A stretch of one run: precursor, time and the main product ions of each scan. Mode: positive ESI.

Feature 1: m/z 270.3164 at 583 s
270.3146 (999)
95.0838 (48)

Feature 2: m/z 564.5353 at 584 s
564.5355 (999)
546.5270 (875)
562.3262 (679)
561.3240 (507)
282.2769 (457)
310.3108 (289)
544.5102 (282)
283.2586 (254)
299.3015 (250)
165.0934 (238)
547.5394 (212)
284.2888 (209)
266.2858 (193)
528.5204 (165)
545.5084 (159)
562.3926 (149)
303.3047 (146)
311.2963 (146)
81.0674 (140)
254.2855 (117)
427.2645 (117)
206.1471 (114)
548.5342 (108)
550.5223 (105)
127.0412 (101)
285.2758 (101)
229.2076 (98)
470.3212 (98)
228.1974 (95)
264.2739 (95)
166.0926 (92)
262.2445 (89)
281.2921 (89)
561.4200 (89)
267.2826 (82)
149.1338 (76)

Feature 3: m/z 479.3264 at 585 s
98.9828 (999)
479.3193 (771)
435.3523 (201)
268.1746 (112)
267.1704 (82)
87.0462 (80)
277.2886 (78)
466.3901 (78)
311.2854 (75)
174.0718 (65)
124.9362 (63)
303.3080 (61)
262.0638 (58)
195.1196 (56)
221.1397 (53)
256.2696 (53)
167.0992 (51)
477.5122 (51)
378.4029 (41)
282.0750 (39)
419.2298 (39)
434.9582 (39)

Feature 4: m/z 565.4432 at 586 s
565.4458 (999)
546.5181 (194)
547.5220 (113)
284.2919 (102)
282.2740 (75)
562.3330 (67)
563.3292 (62)
285.2957 (41)
546.4761 (37)
266.2794 (36)
262.2499 (35)
265.2495 (35)
283.2666 (33)
283.2884 (32)
562.4025 (32)
191.1801 (31)
310.3139 (31)
529.5402 (30)
250.0927 (28)
267.2831 (28)
480.3238 (27)
546.6170 (27)
559.8602 (27)
269.2089 (26)
131.0715 (25)
132.0972 (25)
161.1345 (25)
284.3279 (25)
308.2990 (25)
546.4392 (24)
150.9316 (23)
165.0926 (23)
547.4701 (23)
324.2809 (22)
500.5811 (22)
280.2543 (21)

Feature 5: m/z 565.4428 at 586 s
565.4445 (999)
546.5234 (369)
282.2807 (279)
284.2907 (161)
562.3262 (129)
266.2817 (98)
547.5323 (85)
283.2586 (75)
310.3055 (65)
563.3271 (62)
563.3847 (59)
254.2759 (52)
267.2779 (51)
165.0883 (49)
562.5366 (44)
285.3002 (43)
303.3053 (43)
302.2986 (42)
81.0683 (40)
266.2050 (39)
326.2656 (39)
528.5054 (37)
137.1302 (34)
311.2964 (34)
133.1008 (32)
310.2043 (32)
330.7555 (31)
327.3342 (28)
219.1049 (27)
311.3242 (27)
326.3109 (27)
563.4900 (27)
129.0526 (26)
155.0051 (26)
272.1740 (26)
344.2668 (26)

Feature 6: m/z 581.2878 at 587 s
452.3634 (999)
453.3714 (131)
579.2709 (121)
579.4496 (103)
562.5198 (93)
564.5450 (93)
547.3674 (91)
465.2485 (73)
150.1108 (70)
273.1882 (70)
417.2474 (68)
373.2266 (60)
429.3864 (60)
453.2796 (60)
578.4710 (60)
365.2687 (55)
562.4333 (55)
579.3383 (55)
578.3926 (50)
469.8889 (48)
560.3601 (48)
343.6790 (45)
523.3756 (45)
572.4133 (45)
578.5101 (45)
257.1233 (43)
412.9476 (40)
536.3696 (40)

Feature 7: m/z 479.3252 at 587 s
479.3235 (999)
98.9821 (437)
267.1768 (205)
436.3483 (116)
435.3665 (92)
222.1150 (77)
283.2547 (77)
256.2678 (74)
124.9355 (71)
100.9863 (68)
85.0252 (62)
275.1828 (59)
161.0973 (56)
315.3546 (56)
167.0697 (54)
311.1331 (54)
227.1992 (51)
381.3292 (51)
312.3221 (48)

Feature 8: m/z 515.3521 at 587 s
515.3551 (999)
512.5029 (90)
242.2859 (84)
137.0593 (71)
162.1057 (61)
205.1052 (61)
283.2669 (61)
98.9817 (53)
123.1186 (53)
159.1140 (49)
473.2686 (47)
432.3625 (43)
256.2606 (41)
285.1657 (35)
455.0271 (35)
471.2780 (35)

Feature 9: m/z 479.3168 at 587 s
479.3229 (999)
98.9833 (472)
124.9387 (183)
116.9946 (134)
312.1402 (120)
435.3540 (88)
87.0446 (74)
353.2180 (74)
189.0244 (60)
258.9026 (60)
461.4307 (58)
123.1171 (55)
214.2523 (55)
309.1005 (53)
353.2665 (49)
311.1326 (46)
325.2455 (46)
476.3672 (46)
256.2648 (44)
260.1123 (44)
476.3102 (44)
221.0902 (42)
142.9441 (39)
421.2219 (39)
477.2337 (39)
434.2136 (37)

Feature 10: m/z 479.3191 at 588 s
479.3213 (999)
98.9827 (360)
267.1747 (141)
435.3565 (90)
124.9373 (66)
109.0489 (51)
311.1440 (49)
91.9791 (48)
268.1692 (48)
133.0786 (46)
228.2246 (46)
421.2226 (37)
436.3621 (36)
477.0536 (34)
321.2802 (32)
312.1418 (31)
422.2396 (31)
436.4082 (31)
465.3671 (31)
268.2633 (29)
360.2138 (29)

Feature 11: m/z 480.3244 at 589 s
480.3276 (999)
311.1359 (440)
98.9819 (226)
128.1526 (208)
477.4501 (202)
428.3920 (184)
478.3084 (184)
317.0663 (166)
229.1257 (149)
99.1164 (143)
421.2031 (143)
436.3618 (143)
477.3179 (143)
124.9337 (131)
312.1338 (125)
423.2379 (125)
116.9924 (119)
322.2053 (119)
466.0849 (119)
211.9578 (113)
268.1372 (113)
435.3642 (95)

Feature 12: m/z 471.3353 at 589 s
471.3289 (999)
195.0639 (131)
468.3500 (106)
203.1794 (100)
163.1537 (97)
283.2580 (94)
310.1697 (94)
221.1737 (87)
453.3260 (87)
469.4108 (87)
469.3219 (84)
206.1490 (78)
351.6693 (78)
221.1371 (75)
380.9890 (75)
299.2518 (72)
121.0959 (59)
429.2449 (50)

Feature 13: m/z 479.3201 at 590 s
479.3245 (999)
98.9837 (498)
267.1714 (135)
435.3760 (98)
311.1371 (94)
90.9770 (70)
227.2021 (68)
124.9367 (55)
165.0520 (55)
432.3495 (55)
446.2079 (55)
299.1880 (52)
197.1810 (46)
218.1089 (44)
419.2501 (42)
437.0268 (41)
425.0987 (39)
215.1793 (37)
308.9557 (37)
343.2222 (37)
283.1742 (35)
297.2096 (35)
477.2655 (35)
378.4023 (31)

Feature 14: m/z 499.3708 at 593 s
499.3737 (999)
133.0213 (117)
457.3505 (93)
87.0425 (85)
359.8366 (52)
496.3131 (49)
219.1164 (48)
475.3887 (40)
439.3282 (38)
101.0717 (34)
497.2682 (34)
261.1590 (32)
436.3584 (32)
476.4016 (32)
264.2646 (30)
497.2365 (28)
175.1456 (27)
458.3356 (27)
459.8103 (27)
319.1931 (25)
492.9928 (24)
496.8197 (24)

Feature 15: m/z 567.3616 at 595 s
165.0902 (999)
264.2665 (725)
499.3667 (375)
546.5400 (280)
137.0979 (251)
500.3754 (219)
565.5603 (219)
265.2703 (211)
501.3794 (167)
133.0885 (162)
166.0842 (156)
310.3070 (153)
429.3803 (141)
282.2841 (139)
252.2673 (127)
547.5204 (124)
266.2915 (115)
253.2757 (110)
122.8346 (104)
151.1440 (104)
118.0872 (101)
430.3877 (101)
564.5469 (95)
499.3170 (87)
283.3530 (81)
412.3289 (81)
177.1627 (78)
312.3223 (78)
149.1329 (75)
191.1080 (75)
284.2740 (75)
299.3143 (75)
294.2147 (72)
547.4801 (72)
83.0839 (69)
178.1010 (69)

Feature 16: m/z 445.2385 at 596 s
445.2387 (999)
399.2385 (234)
443.3482 (180)
443.3203 (156)
400.2400 (110)
443.2771 (88)
329.1864 (83)
125.1285 (78)
111.1139 (73)
165.0852 (66)
373.2184 (66)
409.3476 (54)
199.0747 (51)
229.0784 (51)
427.3510 (46)
328.0024 (44)

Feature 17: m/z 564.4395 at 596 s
165.0902 (999)
264.2691 (425)
546.5215 (377)
561.3293 (248)
282.2773 (190)
265.2695 (174)
562.3262 (142)
499.3682 (123)
166.0936 (105)
547.5267 (87)
429.3771 (72)
310.3070 (66)
252.2690 (63)
548.5225 (53)
253.2735 (50)
283.2794 (45)
123.1213 (41)
561.4979 (41)
139.1508 (40)
528.5217 (40)
561.4044 (39)
430.3770 (37)
121.0927 (30)
292.2929 (29)
179.0967 (26)
215.1398 (26)
219.2202 (26)
125.0954 (25)
469.3179 (25)
311.2941 (24)
429.3190 (24)
117.0884 (24)
190.0941 (24)
309.3247 (24)
353.2085 (24)
195.2131 (23)

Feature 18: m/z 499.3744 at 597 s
499.3701 (999)
133.0227 (130)
87.0441 (58)
480.4864 (55)
497.2395 (54)
203.1185 (50)
411.3213 (49)
457.3545 (46)
119.0043 (39)
458.3397 (33)
496.8173 (33)
133.0827 (32)
98.9832 (31)
151.0419 (28)
341.1926 (28)
496.5640 (28)
147.0394 (26)
165.0765 (26)
331.8349 (24)
419.2425 (24)
497.5040 (23)
418.9856 (21)
483.3464 (21)
497.1137 (21)
442.2210 (19)
481.2648 (19)
275.2368 (17)
376.0298 (17)

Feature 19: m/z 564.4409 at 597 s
165.0895 (999)
264.2680 (504)
546.5225 (338)
561.3235 (200)
547.5291 (175)
265.2701 (170)
499.3748 (137)
252.2692 (92)
562.3267 (85)
166.0943 (71)
282.2773 (62)
429.3762 (44)
253.2724 (35)
548.5414 (32)
310.3048 (31)
137.0932 (29)
561.3922 (28)
205.1204 (27)
528.5001 (27)
561.4877 (26)
283.2853 (25)
177.0893 (25)
251.2904 (25)
263.2397 (23)
562.5142 (20)

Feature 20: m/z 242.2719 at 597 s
85.1002 (999)
142.1615 (319)
184.2100 (309)
173.0793 (237)
107.9653 (206)

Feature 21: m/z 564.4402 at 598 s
165.0903 (999)
264.2673 (671)
546.5225 (395)
561.3239 (220)
265.2741 (184)
282.2796 (144)
429.3723 (134)
547.5244 (113)
166.0977 (113)
310.3087 (87)
562.3264 (81)
283.2788 (66)
561.3743 (58)
499.3797 (56)
528.5118 (54)
252.2671 (47)
430.3794 (35)
137.0980 (33)
516.5247 (32)
515.3113 (29)
516.3339 (29)
95.0865 (27)
167.0965 (27)
529.5262 (26)
548.5268 (25)
263.2629 (24)
138.0541 (23)
479.3153 (23)
119.0046 (22)
135.1123 (22)
500.3853 (22)
539.3088 (22)
83.0862 (21)
201.1292 (20)

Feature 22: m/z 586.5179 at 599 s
586.5239 (999)
584.5565 (239)
566.5558 (203)
245.9352 (131)
558.0140 (122)
583.4097 (110)
583.4769 (104)
135.1202 (86)
151.0368 (86)
195.0950 (83)
293.2086 (75)
535.3047 (75)
456.7780 (72)
559.3738 (69)
170.1528 (66)
264.2690 (66)
583.5591 (66)
543.3577 (63)
550.5384 (63)
177.1654 (60)
313.9724 (60)
400.3152 (60)
492.4743 (60)
548.5331 (60)
555.4083 (57)
280.3047 (54)
583.9017 (54)
284.2790 (51)
447.3002 (51)
577.3184 (48)
583.8558 (48)

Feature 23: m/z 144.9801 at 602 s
121.9655 (999)
131.9604 (299)
144.9825 (269)
121.9046 (63)
122.9674 (47)
104.0716 (40)

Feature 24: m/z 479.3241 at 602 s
479.3251 (999)
98.9826 (200)
124.9386 (161)
83.0765 (73)
165.1799 (67)
435.3730 (63)
311.1505 (51)
175.0274 (47)
308.2404 (45)
432.2546 (45)
477.4064 (41)
207.1330 (39)

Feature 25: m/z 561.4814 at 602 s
264.2675 (999)
559.3807 (557)
165.0906 (385)
546.5227 (321)
282.2806 (196)
252.2656 (173)
561.4813 (168)
558.4492 (135)
265.2732 (77)
559.5224 (75)
515.3250 (64)
547.5338 (61)
195.0351 (59)
246.1419 (57)
529.8915 (55)
166.0937 (54)
111.1115 (50)
125.0868 (49)
528.5280 (47)
298.2791 (36)
559.8542 (33)
165.0462 (32)
285.1302 (32)
204.1065 (30)
190.0970 (29)
343.1939 (29)
473.9127 (28)
501.3711 (28)
529.3387 (28)
196.0158 (26)
196.0370 (26)
206.1142 (26)
226.9498 (26)
512.2079 (25)
513.3203 (25)
529.5073 (25)

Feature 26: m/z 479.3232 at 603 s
479.3199 (999)
98.9838 (148)
311.1322 (57)
359.2145 (38)
144.9532 (33)
476.2900 (33)
268.2659 (26)
469.2592 (25)
421.2122 (24)
439.0090 (24)
242.1846 (23)
435.3530 (23)
87.0413 (21)
211.0891 (21)
333.3296 (21)
124.9333 (19)
291.1539 (19)
236.8278 (18)
476.3520 (17)
477.2451 (17)
419.2685 (16)
476.2170 (16)

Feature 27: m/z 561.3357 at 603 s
264.2672 (999)
546.5264 (586)
559.3815 (569)
165.0897 (498)
558.4527 (210)
282.2799 (184)
515.3152 (174)
252.2705 (140)
166.0940 (92)
265.2672 (91)
559.5233 (68)
429.3775 (62)
265.2452 (58)
246.1490 (54)
559.4547 (53)
547.5377 (47)
516.3076 (46)
226.9547 (42)
310.3058 (42)
97.1019 (41)
457.2855 (37)
149.1279 (35)
411.3184 (35)
109.0984 (34)
283.2691 (34)
151.0745 (33)
179.1033 (33)
236.2415 (32)
559.2462 (32)
264.1934 (31)
516.4710 (31)
95.0849 (26)
167.1429 (26)
182.0853 (26)
337.2562 (26)
430.3662 (26)

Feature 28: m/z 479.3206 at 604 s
479.3212 (999)
98.9835 (165)
311.1324 (107)
124.9406 (69)
187.1453 (43)
85.0280 (42)
149.0262 (42)
192.9739 (38)
410.7515 (37)
184.8875 (35)
477.4090 (35)
126.9363 (34)
142.9475 (34)
424.1849 (34)
89.0556 (32)
124.9254 (32)
441.3322 (32)
310.9335 (29)
311.2942 (29)

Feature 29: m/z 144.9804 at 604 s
121.9646 (999)
144.9816 (280)
131.9580 (155)
121.9388 (51)
123.9634 (39)

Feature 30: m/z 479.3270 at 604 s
479.3221 (999)
98.9821 (88)
311.1356 (43)
477.4208 (39)
151.0760 (37)
437.9908 (34)
125.9365 (32)
463.3957 (32)
185.1297 (31)
142.9483 (30)
421.2380 (23)
476.2982 (22)
198.1261 (21)
267.1809 (21)
277.1384 (20)
435.3564 (20)
115.0092 (19)
269.1001 (19)
312.1294 (19)
290.9816 (17)
459.2499 (17)
190.9178 (16)
309.2456 (16)

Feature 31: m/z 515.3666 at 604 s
515.3607 (999)
513.3792 (107)
469.3068 (105)
512.5009 (72)
291.2508 (62)
513.4240 (60)
133.0827 (50)
290.9580 (44)
497.5028 (44)
474.3830 (42)
240.2302 (40)
245.7545 (38)
256.2608 (34)

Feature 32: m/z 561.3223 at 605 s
264.2675 (999)
561.3301 (966)
559.3799 (658)
546.5267 (575)
165.0911 (374)
282.2774 (255)
558.4510 (191)
265.2612 (135)
166.0964 (102)
559.5110 (92)
195.0373 (85)
516.5062 (85)
252.2699 (77)
111.1205 (69)
547.5333 (67)
423.4770 (63)
545.6421 (61)
177.0896 (58)
515.3284 (58)
279.0914 (52)
516.3168 (50)
191.1448 (49)
457.2743 (49)
529.5089 (47)
209.1172 (45)
233.1459 (45)
190.0888 (44)
458.2832 (44)
531.8154 (44)
558.3837 (44)
546.4523 (41)
123.0787 (38)
124.0888 (38)
299.1407 (38)
217.1056 (36)
235.8509 (33)

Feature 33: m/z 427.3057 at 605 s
427.3023 (999)
165.0883 (226)
137.0939 (107)
425.4531 (105)
275.2020 (80)
206.1238 (76)
205.1083 (54)
360.2162 (45)
109.1005 (43)
166.0938 (42)
373.2982 (40)
348.8955 (38)
90.9673 (36)
424.4459 (36)
324.1611 (34)
358.9493 (34)
230.7464 (31)
357.1521 (31)
357.0950 (29)

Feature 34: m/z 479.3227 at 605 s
479.3202 (999)
311.1355 (90)
98.9842 (72)
197.1372 (54)
477.2739 (46)
124.9370 (44)
115.0752 (43)
421.2197 (39)
436.3689 (32)
432.3493 (29)
131.0331 (27)
217.0843 (27)
431.3538 (26)
252.2312 (25)
409.1332 (25)
476.5023 (25)
477.3140 (25)
90.0527 (24)
477.2217 (24)
345.2182 (22)
435.3517 (21)
463.3625 (20)
477.4153 (20)

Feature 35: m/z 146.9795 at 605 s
123.9635 (999)
146.9778 (268)
133.9562 (196)

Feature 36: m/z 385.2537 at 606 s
385.2542 (999)
383.2665 (477)
101.0693 (178)
342.4108 (178)
317.1663 (172)
316.1182 (153)
80.9464 (140)
341.1758 (127)
318.9494 (121)

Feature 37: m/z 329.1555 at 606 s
329.1550 (999)
327.3817 (160)
286.9941 (150)
225.0123 (112)
177.1084 (102)
282.2635 (95)
293.2712 (95)
283.1494 (85)
239.2331 (82)
90.9756 (78)
174.9949 (75)
261.1106 (75)
158.9609 (68)
327.2124 (68)
312.3170 (58)

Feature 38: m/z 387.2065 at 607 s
385.2511 (999)
385.2961 (493)
80.9471 (312)
351.2255 (225)
220.9519 (144)
385.2120 (137)
342.2129 (119)
385.1853 (106)
341.1874 (100)

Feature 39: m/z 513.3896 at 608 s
513.3885 (999)
147.0407 (278)
283.2664 (90)
412.3236 (65)
501.0418 (62)
504.8045 (56)
473.3972 (53)
284.2654 (46)
469.1531 (46)
508.4371 (46)
511.2670 (45)
230.2279 (43)
327.1794 (43)
326.1670 (42)
85.0989 (40)
495.3689 (40)
149.1630 (37)
411.3213 (36)
449.2060 (36)
454.2659 (36)
511.3222 (36)
258.8491 (34)
511.3515 (32)
205.0823 (29)
470.9596 (28)
148.0410 (25)

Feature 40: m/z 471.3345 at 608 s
471.3288 (999)
469.3260 (93)
283.2776 (68)
468.4929 (68)
423.3206 (66)
457.3347 (64)
450.3495 (54)
329.1330 (51)
404.9913 (49)
343.2190 (47)
349.1487 (47)
463.3499 (45)
236.9068 (37)
468.2681 (33)

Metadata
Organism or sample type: Homo sapiens
Mass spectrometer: maXis
Study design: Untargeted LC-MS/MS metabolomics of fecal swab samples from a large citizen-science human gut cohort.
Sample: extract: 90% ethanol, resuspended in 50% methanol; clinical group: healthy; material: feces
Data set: AmericanGut3K dataset
Tags: Fecal
